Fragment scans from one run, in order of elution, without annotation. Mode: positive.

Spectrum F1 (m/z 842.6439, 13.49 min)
109.093 152 / 193.137 138 / 207.103 269 / 279.086 331 / 297.095 119 /
336.155 143 / 407.291 283 / 453.292 169 / 565.254 174 / 566.283 348 /
567.294 352 / 568.306 162 / 621.390 226 / 651.505 131 / 673.447 195 /
730.518 283 / 733.487 414 / 733.552 131 / 784.573 124 / 839.668 124 /
840.630 131 / 842.648 1000

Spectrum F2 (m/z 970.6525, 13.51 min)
146.126 65 / 308.162 91 / 326.168 92 / 327.172 72 / 351.107 187 /
363.140 64 / 385.124 80 / 400.172 175 / 402.190 76 / 418.190 349 /
419.188 155 / 629.245 68 / 739.476 63 / 802.547 87 / 850.638 63 /
858.521 73 / 910.636 163 / 911.637 192 / 913.674 165 / 967.718 113 /
968.797 55 / 970.656 1000

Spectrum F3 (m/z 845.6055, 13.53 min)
207.104 47 / 217.084 23 / 235.097 30 / 261.076 57 / 279.085 71 /
280.089 36 / 297.094 47 / 305.169 23 / 561.336 30 / 566.270 30 /
567.293 61 / 568.299 32 / 673.468 54 / 675.456 24 / 733.483 62 /
735.504 28 / 785.594 68 / 786.579 30 / 787.606 34 / 842.650 105 /
843.645 86 / 845.609 1000

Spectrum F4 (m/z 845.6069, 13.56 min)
189.092 43 / 207.101 60 / 217.087 48 / 233.083 59 / 235.095 53 /
279.088 271 / 280.088 53 / 297.098 88 / 298.105 31 / 561.347 36 /
567.296 49 / 618.409 28 / 673.466 71 / 674.467 52 / 733.484 100 /
734.492 43 / 785.592 140 / 786.592 70 / 787.594 45 / 842.645 129 /
843.651 60 / 845.613 1000

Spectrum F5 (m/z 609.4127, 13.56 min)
283.263 27 / 354.249 21 / 500.784 33 / 607.428 25 / 607.521 43 /
609.417 1000

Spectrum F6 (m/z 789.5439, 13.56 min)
207.106 66 / 279.089 73 / 380.168 69 / 436.233 70 / 464.320 77 /
505.284 51 / 548.375 51 / 565.298 94 / 576.377 70 / 617.413 78 /
674.440 58 / 675.467 77 / 677.431 126 / 678.454 139 / 729.528 64 /
730.539 109 / 785.545 97 / 786.583 153 / 786.758 53 / 787.058 56 /
787.591 181 / 789.548 1000

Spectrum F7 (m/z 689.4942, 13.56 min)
370.375 71 / 465.249 197 / 577.373 240 / 578.385 75 / 579.375 98 /
580.390 104 / 634.429 53 / 685.540 90 / 685.611 65 / 685.941 72 /
686.445 78 / 686.528 104 / 686.992 51 / 687.419 71 / 687.518 201 /
687.571 138 / 689.498 1000

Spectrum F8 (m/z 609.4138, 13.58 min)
119.020 30 / 126.892 31 / 320.202 61 / 340.346 46 / 352.225 32 /
354.249 51 / 355.254 40 / 369.215 22 / 370.224 30 / 441.229 79 /
442.229 21 / 532.440 31 / 606.388 20 / 607.527 21 / 609.415 1000

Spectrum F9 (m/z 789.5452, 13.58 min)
109.103 47 / 208.099 50 / 217.085 56 / 235.092 49 / 261.086 60 /
279.085 92 / 280.089 70 / 354.254 55 / 356.251 71 / 505.284 103 /
547.282 59 / 548.396 49 / 562.345 55 / 565.295 76 / 617.407 86 /
674.454 55 / 677.423 47 / 678.418 73 / 679.418 68 / 786.586 210 /
787.586 167 / 789.550 1000

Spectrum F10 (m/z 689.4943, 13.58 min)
129.948 64 / 335.108 47 / 374.228 55 / 465.237 114 / 466.240 48 /
467.249 107 / 577.373 333 / 577.440 59 / 578.375 97 / 579.385 103 /
621.505 61 / 631.908 62 / 685.536 93 / 686.309 51 / 686.460 81 /
686.502 44 / 686.541 84 / 687.472 46 / 687.510 108 / 687.541 139 /
687.632 88 / 689.496 1000

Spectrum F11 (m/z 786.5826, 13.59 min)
234.086 111 / 235.096 126 / 246.132 82 / 279.085 153 / 280.085 103 /
280.130 83 / 287.056 85 / 297.099 148 / 319.196 85 / 349.800 85 /
450.224 85 / 565.286 177 / 672.445 113 / 674.457 126 / 675.456 117 /
677.423 232 / 678.435 208 / 729.528 150 / 730.526 145 / 783.559 87 /
784.571 126 / 786.581 1000

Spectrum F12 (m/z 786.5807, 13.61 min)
145.063 134 / 161.092 135 / 207.100 181 / 233.082 176 / 235.094 457 /
251.089 307 / 261.074 205 / 279.085 797 / 297.098 203 / 305.169 144 /
353.163 138 / 505.277 153 / 562.338 194 / 617.399 255 / 618.398 179 /
673.441 190 / 674.472 206 / 677.422 564 / 729.527 531 / 730.525 329 /
784.565 325 / 786.583 1000

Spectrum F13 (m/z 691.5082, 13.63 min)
449.249 34 / 465.250 103 / 467.267 89 / 576.426 42 / 577.364 59 /
577.428 53 / 579.387 161 / 580.395 55 / 581.392 60 / 688.469 33 /
689.502 542 / 691.512 1000

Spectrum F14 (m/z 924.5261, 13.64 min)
323.117 86 / 537.205 108 / 582.200 164 / 583.212 333 / 584.211 164 /
585.219 87 / 594.202 108 / 599.217 114 / 625.221 574 / 626.234 244 /
627.220 250 / 629.223 120 / 642.224 181 / 643.230 611 / 644.234 502 /
645.229 263 / 646.231 194 / 647.235 104 / 921.531 1000 / 921.998 147 /
922.534 686 / 924.536 308

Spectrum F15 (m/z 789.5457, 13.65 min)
207.102 76 / 217.088 50 / 233.080 46 / 235.096 113 / 236.101 35 /
251.093 55 / 261.076 77 / 279.088 452 / 280.091 57 / 297.097 178 /
305.173 47 / 505.275 51 / 617.403 145 / 618.407 65 / 674.463 36 /
677.423 131 / 678.429 59 / 729.526 178 / 730.532 97 / 786.583 99 /
787.587 84 / 789.550 1000

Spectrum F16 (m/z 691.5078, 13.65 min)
311.296 59 / 315.148 44 / 353.118 52 / 373.151 56 / 449.254 69 /
465.247 97 / 467.263 74 / 467.329 47 / 468.269 72 / 523.319 41 /
577.388 68 / 578.375 65 / 579.386 240 / 580.391 162 / 642.497 88 /
688.458 118 / 688.558 39 / 689.421 42 / 689.495 422 / 689.657 45 /
689.700 38 / 691.514 1000

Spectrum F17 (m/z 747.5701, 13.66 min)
374.267 69 / 505.298 78 / 523.318 92 / 635.448 177 / 636.448 91 /
709.378 234 / 710.386 201 / 711.384 82 / 743.544 126 / 744.046 105 /
745.015 51 / 745.553 322 / 747.575 1000

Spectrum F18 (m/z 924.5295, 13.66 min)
223.064 82 / 281.047 88 / 540.210 83 / 565.206 187 / 583.208 235 /
584.208 113 / 585.212 175 / 593.197 141 / 607.254 94 / 625.219 435 /
626.224 271 / 627.221 279 / 628.222 155 / 642.228 212 / 643.229 865 /
644.233 305 / 645.229 378 / 646.236 146 / 921.531 1000 / 922.006 114 /
922.534 684 / 924.528 427

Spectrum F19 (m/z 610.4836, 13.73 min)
147.072 74 / 172.038 78 / 236.241 74 / 254.255 90 / 294.217 62 /
296.334 68 / 311.296 54 / 336.151 74 / 354.247 1000 / 355.244 350 /
356.235 74 / 358.210 47 / 376.234 80 / 608.516 102

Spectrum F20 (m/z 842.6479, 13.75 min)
195.063 184 / 207.103 316 / 235.097 406 / 251.098 208 / 252.092 191 /
279.087 1000 / 280.088 471 / 297.099 568 / 298.100 184 / 318.116 179 /
449.204 186 / 566.298 251 / 673.454 418 / 674.466 232 / 730.526 222 /
733.480 604 / 734.495 326 / 785.591 529 / 786.597 396 / 839.642 196 /
840.633 196 / 842.643 865

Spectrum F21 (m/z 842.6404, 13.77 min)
163.015 125 / 207.103 155 / 217.089 162 / 233.079 181 / 261.080 298 /
269.173 132 / 279.086 1000 / 280.097 136 / 297.099 436 / 561.337 230 /
565.252 145 / 566.250 138 / 566.286 140 / 673.468 270 / 733.484 192 /
785.599 451 / 786.590 268 / 839.584 153 / 839.669 168 / 840.544 149 /
840.645 194 / 842.644 545

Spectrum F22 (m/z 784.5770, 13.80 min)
161.091 165 / 165.085 235 / 187.078 169 / 223.093 259 / 233.080 298 /
235.098 357 / 251.085 208 / 261.074 349 / 279.085 1000 / 297.092 670 /
311.290 177 / 353.152 224 / 409.209 169 / 417.293 235 / 562.340 161 /
617.396 616 / 677.427 329 / 729.519 670 / 780.211 239 / 781.507 318 /
781.678 157 / 782.499 286

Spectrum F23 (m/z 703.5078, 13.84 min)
149.141 25 / 307.322 25 / 349.134 31 / 354.242 30 / 355.249 23 /
367.135 30 / 388.252 38 / 461.257 49 / 479.261 156 / 480.267 47 /
480.307 30 / 481.272 42 / 535.318 21 / 591.387 351 / 592.386 203 /
593.383 60 / 617.867 31 / 686.540 24 / 700.605 29 / 701.513 30 /
701.556 49 / 703.510 1000

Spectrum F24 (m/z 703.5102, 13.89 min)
349.125 19 / 461.251 29 / 479.261 98 / 480.262 28 / 591.386 281 /
592.389 92 / 593.389 23 / 701.528 12 / 703.511 1000

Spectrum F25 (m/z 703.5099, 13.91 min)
349.127 17 / 461.250 17 / 479.260 87 / 480.268 26 / 591.387 264 /
592.388 102 / 593.392 30 / 647.453 11 / 703.511 1000

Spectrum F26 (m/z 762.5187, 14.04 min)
100.078 122 / 439.204 146 / 441.197 75 / 495.266 428 / 495.339 70 /
496.270 204 / 496.486 107 / 497.262 178 / 551.328 308 / 552.329 196 /
607.391 160 / 608.388 120 / 663.457 1000 / 664.460 528 / 665.465 171 /
725.379 133 / 726.381 149 / 743.372 85 / 759.575 101 / 760.378 92 /
760.570 103 / 762.525 159

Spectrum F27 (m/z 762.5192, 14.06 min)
100.076 82 / 101.073 118 / 102.129 122 / 308.210 76 / 439.197 116 /
495.264 572 / 496.274 297 / 503.404 76 / 551.327 432 / 552.336 221 /
553.335 88 / 607.386 153 / 608.381 116 / 663.454 1000 / 664.457 371 /
665.453 238 / 725.372 210 / 726.376 119 / 727.363 88 / 760.579 141 /
760.846 90 / 762.521 163

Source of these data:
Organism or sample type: Cyanobacteria
Acquired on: maXis
Preparation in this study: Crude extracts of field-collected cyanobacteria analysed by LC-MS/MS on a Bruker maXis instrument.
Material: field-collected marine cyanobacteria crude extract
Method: maXis LC-MS/MS
Data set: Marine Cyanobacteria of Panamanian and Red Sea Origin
